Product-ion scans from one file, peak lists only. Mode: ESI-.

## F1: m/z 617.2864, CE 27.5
59.014; 1.8
71.014; 1.0
79.957; 4.4
80.965; 1.3
85.030; 1.2
95.952; 3.6
96.960; 66.0
98.956; 1.0
101.024; 0.9
116.929; 0.8
122.976; 0.8
138.971; 2.2
150.971; 1.0
198.992; 0.8
241.002; 3.8
256.997; 0.8
385.118; 3.1
415.126; 1.5
569.268; 1.8
587.274; 0.8
617.286; 100.0

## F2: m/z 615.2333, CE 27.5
59.014; 3.2
71.014; 2.5
73.030; 1.4
79.957; 6.7
80.965; 1.9
85.030; 1.2
95.952; 6.7
96.960; 94.0
98.956; 1.1
101.024; 2.0
113.996; 2.1
138.971; 3.4
150.971; 1.8
156.007; 2.8
174.017; 5.8
177.041; 3.2
198.992; 1.9
225.007; 1.2
241.002; 6.4
256.997; 4.5
435.169; 21.0
436.172; 2.5
437.182; 1.5
585.249; 1.4
615.233; 100.0

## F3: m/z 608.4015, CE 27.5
61.988; 100.0

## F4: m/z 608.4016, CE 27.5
61.988; 100.0
71.037; 1.0

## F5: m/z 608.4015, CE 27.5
61.988; 100.0

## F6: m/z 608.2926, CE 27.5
61.988; 100.0
80.965; 1.1
96.960; 1.4

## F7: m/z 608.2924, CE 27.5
61.988; 100.0

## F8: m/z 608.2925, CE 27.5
61.988; 100.0

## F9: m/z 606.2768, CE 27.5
59.014; 1.3
61.988; 100.0
96.960; 1.0

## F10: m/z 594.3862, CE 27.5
61.988; 100.0
69.422; 1.3

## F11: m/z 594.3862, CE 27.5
61.988; 100.0
70.036; 1.5

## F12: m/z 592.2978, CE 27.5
61.988; 100.0
80.965; 1.3

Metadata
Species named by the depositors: Pithecellobium dulce
MS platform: Q Exactive
Title: Reference metabolome of Pithecellobium dulce, several tissues, redundant spectra removed
